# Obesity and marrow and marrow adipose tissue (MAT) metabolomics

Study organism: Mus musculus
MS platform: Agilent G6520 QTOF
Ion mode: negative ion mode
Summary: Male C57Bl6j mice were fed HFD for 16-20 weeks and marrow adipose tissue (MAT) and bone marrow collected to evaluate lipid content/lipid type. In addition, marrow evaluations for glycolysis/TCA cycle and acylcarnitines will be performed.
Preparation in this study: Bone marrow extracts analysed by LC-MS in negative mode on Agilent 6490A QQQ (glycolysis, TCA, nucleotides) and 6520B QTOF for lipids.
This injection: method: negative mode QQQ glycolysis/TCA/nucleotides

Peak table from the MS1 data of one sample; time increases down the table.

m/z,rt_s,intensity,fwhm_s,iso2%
879.372,362,3.3e3,11,-
838.951,362,2.0e3,79,-
222.015,362,1.8e3,70,-
995.349,363,2.3e3,13,-
821.419,364,4.5e3,43,-
649.623,364,2.9e3,47,-
1112.236,364,1.9e3,8,-
612.725,364,1.8e3,54,-
1111.295,364,1.8e3,19,-
733.551,365,2.0e3,21,-
269.980,365,1.8e3,124,-
1140.287,365,1.6e3,15,-
867.933,366,1.9e3,70,-
357.841,367,2.6e3,81,-
591.670,367,2.2e3,83,-
897.909,367,1.7e3,61,-
344.839,367,1.6e3,39,-
906.469,368,2.1e3,16,-
119.038,368,1.9e3,57,-
730.634,370,2.0e3,33,-
819.489,370,1.9e3,23,-
707.583,370,1.7e3,54,-
359.840,370,1.7e3,12,-
877.474,371,1.8e3,30,-
1082.298,372,1.9e3,53,-
1189.700,372,1.7e3,42,-
1069.560,373,2.1e3,16,-
226.965,374,1.6e3,89,-
1104.880,375,2.2e3,31,-
147.061,376,1.6e3,8,-
1113.234,378,3.0e3,7,-
668.688,378,1.6e3,94,-
216.068,379,2.2e3,78,-
732.626,379,1.7e3,10,-
1104.238,379,1.6e3,54,-
174.088,380,6.6e3,57,-
705.570,380,1.9e3,31,-
907.410,380,1.8e3,14,-
263.105,382,3.6e3,63,-
937.349,382,2.4e3,45,-
382.808,382,2.1e3,72,-
994.360,384,1.7e3,55,-
131.081,385,4.0e3,79,-
610.729,386,1.9e3,75,-
129.042,387,3.5e3,80,-
1136.351,387,1.9e3,85,-
434.861,389,2.1e3,135,-
320.935,389,1.9e3,64,-
1122.208,389,1.6e3,17,-
828.401,390,3.3e3,116,-
189.041,390,2.4e3,68,-
438.849,390,2.2e3,53,-
115.021,391,5.6e3,78,-
127.051,391,4.4e3,70,-
436.854,391,3.1e3,84,-
494.812,391,3.0e3,63,-
554.767,391,2.8e3,79,-
612.725,391,2.4e3,44,-
1140.288,391,2.0e3,16,-
670.684,391,2.0e3,108,-
788.596,391,1.9e3,76,-
733.474,392,3.7e3,23,-
202.052,392,3.1e3,115,-
906.478,392,2.5e3,17,-
975.295,392,2.2e3,81,-
703.583,392,1.7e3,68,-
552.771,393,2.8e3,133,-
733.547,393,2.4e3,23,-
1138.342,393,2.3e3,90,-
556.762,393,1.9e3,71,-
492.817,393,1.9e3,79,-
789.481,393,1.7e3,60,-
247.042,394,4.6e3,133,-
996.307,394,3.8e3,81,-
204.066,394,2.7e3,75,-
849.393,394,2.4e3,23,-
728.644,394,2.3e3,50,-
318.942,394,2.2e3,98,-
1082.306,394,2.1e3,18,-
1128.846,394,1.7e3,22,-
904.515,395,3.2e3,69,-
496.809,395,2.9e3,96,-
1112.241,395,2.4e3,76,-
790.585,395,2.0e3,22,-
146.064,396,4.2e3,54,-
1113.245,396,3.1e3,90,-
1083.263,396,2.4e3,95,-
819.475,396,1.8e3,11,-
878.404,396,1.8e3,30,-
902.520,397,2.4e3,83,-
849.418,397,2.2e3,5,-
1141.214,397,2.1e3,88,-
1080.375,397,1.9e3,55,-
1103.573,397,1.7e3,37,-
324.849,398,2.2e3,31,-
730.595,398,2.0e3,7,-
1078.392,398,1.8e3,69,-
1112.249,399,2.2e3,17,-
706.496,401,3.0e3,68,-
1144.861,401,2.5e3,65,-
1083.253,401,2.4e3,12,-
260.984,401,2.1e3,105,-
786.602,401,1.7e3,74,-
498.803,401,1.6e3,27,-
742.459,402,3.0e3,133,-
908.500,402,2.0e3,35,-
147.063,402,1.8e3,17,-
739.464,403,5.4e3,121,-
820.413,403,3.0e3,6,-
1141.192,403,2.3e3,28,-
820.485,403,2.0e3,6,-
731.558,403,1.9e3,70,-
96.922,404,4.9e3,152,-
733.544,404,2.6e3,11,-
1171.200,406,2.1e3,62,-
1143.535,406,2.0e3,64,-
1080.365,406,1.6e3,12,-
791.446,408,4.1e3,141,-
887.358,408,2.7e3,101,-
624.543,409,5.7e3,120,-
1147.508,409,2.3e3,88,-
906.365,409,1.7e3,13,-
827.402,410,5.9e3,114,-
132.921,410,2.2e3,144,-
1152.169,410,1.8e3,103,-
967.312,411,4.8e3,130,-
1106.213,411,3.9e3,84,-
860.374,411,1.9e3,101,-
732.479,412,6.4e3,144,-
1055.255,412,4.6e3,123,-
906.504,412,1.8e3,8,-
1166.175,412,1.8e3,46,-
1006.277,412,1.7e3,80,-
1031.257,413,5.7e3,129,-
1086.886,413,3.9e3,86,-
1069.565,413,3.2e3,78,-
945.318,413,2.9e3,107,-
119.036,413,1.9e3,15,-
888.356,413,1.8e3,60,-
134.914,413,1.7e3,121,-
1163.523,413,1.6e3,47,-
1085.228,414,6.6e3,131,-
908.355,414,5.9e3,133,-
617.554,414,5.4e3,122,-
915.338,414,5.2e3,122,-
849.393,414,2.9e3,52,-
249.033,414,2.3e3,131,-
1082.249,414,2.0e3,12,-
1186.152,414,2.0e3,84,-
1104.884,415,2.9e3,68,-
1070.893,415,1.8e3,61,-
907.353,415,1.8e3,39,-
1110.216,415,1.7e3,17,-
1182.826,415,1.6e3,47,-
858.377,416,4.4e3,118,-
707.489,416,3.5e3,119,-
708.489,416,3.2e3,117,-
1127.526,416,2.7e3,91,-
1151.173,416,2.0e3,92,-
1046.917,416,1.7e3,67,-
1066.901,417,3.6e3,80,-
1107.540,417,3.6e3,92,-
1120.197,417,3.3e3,135,-
1036.247,417,2.7e3,118,-
878.371,417,2.0e3,35,-
1048.913,417,2.0e3,65,-
733.473,418,3.9e3,35,-
1125.531,418,3.3e3,78,-
1104.217,418,2.2e3,44,-
1142.196,419,5.4e3,131,-
1174.162,419,4.7e3,139,89
591.570,419,4.5e3,113,-
652.526,419,3.9e3,117,-
1105.548,419,3.4e3,96,-
1108.209,419,3.2e3,82,-
1145.515,419,3.0e3,98,-
1108.871,419,2.7e3,68,-
1144.847,419,2.5e3,47,-
1112.207,419,2.3e3,39,-
1022.275,420,2.3e3,143,-
1164.837,420,2.1e3,79,-
1114.208,421,5.6e3,133,-
1113.208,421,3.6e3,48,-
588.576,421,3.5e3,99,-
1085.555,421,3.4e3,74,-
1004.277,421,2.6e3,121,-
1184.819,421,2.0e3,88,-
1008.940,421,1.6e3,72,-
508.625,422,4.8e3,113,-
1149.174,422,4.5e3,93,-
820.413,422,3.1e3,41,-
1165.502,422,2.2e3,71,-
653.523,422,2.0e3,105,-
1123.541,422,1.8e3,76,-
1034.250,423,5.5e3,118,-
848.395,423,3.1e3,69,-
1166.164,423,2.2e3,33,-
995.289,423,2.1e3,29,-
1122.202,423,2.0e3,60,-
1179.152,423,1.9e3,76,-
918.334,423,1.9e3,102,-
1129.522,423,1.7e3,74,-
912.998,423,1.6e3,39,-
651.526,424,6.6e3,110,-
879.373,424,4.2e3,57,-
706.490,424,3.8e3,42,-
1184.158,424,2.4e3,73,-
1171.167,424,2.1e3,38,-
1183.493,424,1.9e3,89,-
978.288,424,1.8e3,102,-
973.298,425,5.2e3,124,-
996.290,425,4.2e3,49,-
645.537,425,3.6e3,127,-
1177.158,425,3.5e3,127,-
1088.882,425,3.5e3,84,-
1126.859,425,3.3e3,103,-
593.567,425,2.3e3,102,-
964.310,425,2.3e3,38,-
1185.486,425,2.0e3,83,-
911.675,425,1.7e3,60,-
1118.197,426,6.1e3,122,-
590.573,426,5.6e3,109,-
886.360,426,4.3e3,130,-
857.380,426,3.6e3,127,-
592.570,426,3.3e3,102,-
450.666,426,2.6e3,102,-
1121.193,426,2.4e3,71,-
1110.203,426,2.0e3,27,-
1049.579,426,1.7e3,66,-
1143.185,427,6.0e3,117,-
1002.278,427,5.7e3,122,-
1106.874,427,4.3e3,70,-
1150.171,427,4.2e3,116,-
976.292,427,3.6e3,131,-
1033.254,427,3.0e3,84,-
1070.231,427,2.4e3,105,-
1048.249,427,2.3e3,76,-
189.040,427,2.3e3,32,-
1064.236,427,2.0e3,101,-
761.456,427,1.8e3,143,-
946.318,427,1.8e3,108,-
1140.189,427,1.8e3,35,-
906.352,427,1.6e3,31,-
821.413,428,6.1e3,75,-
938.330,428,5.5e3,112,-
1124.868,428,3.0e3,114,-
390.710,428,2.9e3,106,-
705.493,428,2.6e3,127,-
1084.890,428,2.4e3,74,-
1146.844,429,2.6e3,80,-
1109.535,429,2.2e3,67,-
829.399,429,2.0e3,112,-
802.414,430,4.2e3,119,-
1067.567,430,3.8e3,79,-
1126.196,430,3.5e3,96,-
1178.156,430,2.7e3,141,-
770.444,430,2.3e3,109,-
1143.513,430,2.1e3,30,-
587.576,430,2.0e3,104,-
1090.877,430,1.8e3,75,-
589.573,431,4.8e3,113,-
1068.897,431,3.6e3,72,-
1172.168,431,3.2e3,77,-
709.486,431,2.2e3,124,-
214.837,431,2.1e3,96,-
1124.204,432,2.9e3,85,-
332.752,432,2.9e3,111,-
1063.232,432,2.0e3,47,-
804.411,432,1.7e3,89,-
1087.552,433,4.2e3,89,-
762.453,433,4.2e3,107,-
997.292,434,5.9e3,131,-
944.319,434,5.0e3,124,-
916.336,434,4.7e3,124,-
769.442,434,4.2e3,119,-
1068.233,434,4.0e3,90,-
1128.191,434,3.0e3,64,-
1089.548,434,2.8e3,85,-
1009.607,434,2.2e3,37,-
1128.855,434,2.0e3,43,-
741.461,434,2.0e3,91,-
909.352,435,5.9e3,130,-
614.560,435,3.4e3,110,-
1047.582,435,2.1e3,73,-
710.485,435,1.6e3,74,-
1010.939,436,1.6e3,57,-
1054.258,437,3.1e3,96,-
1066.236,438,3.3e3,97,-
937.333,438,3.2e3,72,-
1062.235,438,3.0e3,124,-
1164.179,438,1.9e3,81,-
799.420,439,3.2e3,110,-
104.036,440,5.4e3,55,-
1064.902,441,1.6e3,48,-
568.581,442,2.3e3,114,-
1094.208,443,1.7e3,72,-
131.046,445,5.6e3,58,-
274.793,445,3.6e3,93,-
684.500,445,3.0e3,117,-
212.021,446,4.9e3,74,-
626.540,446,2.2e3,118,-
593.564,446,1.8e3,6,-
1065.570,447,2.1e3,75,-
214.021,448,1.8e3,74,-
322.856,450,6.5e3,5,-
320.859,450,6.2e3,4,-
380.816,450,4.5e3,5,-
206.939,450,4.1e3,7,-
324.852,450,3.9e3,5,-
262.900,450,3.9e3,4,-
264.898,450,3.6e3,6,-
542.628,450,3.3e3,3,-
602.583,450,3.2e3,3,-
426.708,450,3.1e3,4,-
424.712,450,2.9e3,4,-
484.668,450,2.8e3,4,-
482.673,450,2.7e3,4,-
486.666,450,1.9e3,4,-
204.942,451,5.7e3,5,-
298.989,451,4.9e3,5,-
286.880,451,4.4e3,5,-
228.921,451,4.3e3,8,-
284.883,451,4.1e3,4,-
344.838,451,3.9e3,5,-
342.840,451,3.6e3,4,-
402.796,451,3.3e3,3,-
492.829,451,3.0e3,4,-
378.908,451,3.0e3,4,-
436.867,451,3.0e3,4,-
161.994,451,1.8e3,52,-
226.924,452,6.0e3,8,-
115.021,452,5.7e3,6,-
542.981,452,5.6e3,4,-
486.927,452,5.4e3,4,-
488.925,452,5.2e3,5,-
340.936,452,5.2e3,4,-
396.897,452,4.6e3,4,-
398.895,452,4.5e3,5,-
508.910,452,4.5e3,4,-
482.876,452,2.5e3,4,-
562.965,453,6.2e3,4,-
181.049,453,6.0e3,7,-
394.991,453,5.8e3,5,-
534.936,453,5.7e3,4,-
646.949,453,5.6e3,5,-
422.922,453,5.3e3,5,-
536.934,453,4.1e3,4,-
706.901,453,3.3e3,4,-
144.967,453,2.8e3,8,-
114.023,453,2.4e3,6,-
216.051,454,6.2e3,7,-
231.050,454,5.2e3,4,-
307.004,454,4.8e3,5,-
87.009,454,4.5e3,8,-
352.064,454,4.2e3,5,-
640.900,454,3.2e3,4,-
166.949,454,3.1e3,9,-
170.962,454,2.7e3,8,-
746.865,454,1.9e3,10,-
471.004,455,6.6e3,4,-
499.038,455,6.5e3,6,-
190.995,455,6.1e3,6,-
498.956,455,5.8e3,5,-
389.005,455,5.5e3,5,-
208.957,455,4.5e3,6,-
243.060,455,3.7e3,5,-
423.003,455,3.5e3,4,-
174.055,455,3.5e3,5,-
252.962,455,3.3e3,5,-
216.971,455,3.0e3,4,-
274.929,455,2.4e3,4,-
218.103,455,2.3e3,5,-
233.003,456,6.4e3,6,-
462.978,456,5.9e3,6,-
250.968,456,5.9e3,6,-
416.956,456,5.1e3,8,-
380.976,456,5.1e3,4,-
301.096,456,4.4e3,6,-
334.956,456,4.4e3,8,-
185.044,456,3.6e3,6,-
581.036,456,3.4e3,10,-
217.037,456,3.1e3,5,-
464.960,456,3.0e3,4,-
520.937,456,2.9e3,7,-
276.994,456,2.9e3,5,-
262.032,456,2.7e3,4,-
650.912,456,2.2e3,5,-
708.880,456,2.2e3,10,-
160.998,456,1.9e3,4,-
595.322,457,4.4e3,8,-
521.018,457,3.3e3,11,-
414.975,457,3.0e3,9,-
756.895,457,2.7e3,8,-
195.054,457,2.5e3,16,-
838.875,457,1.9e3,11,-
232.021,458,4.8e3,9,-
187.992,458,3.7e3,12,-
279.060,458,2.9e3,5,-
674.905,458,2.8e3,22,-
258.049,458,2.3e3,8,-
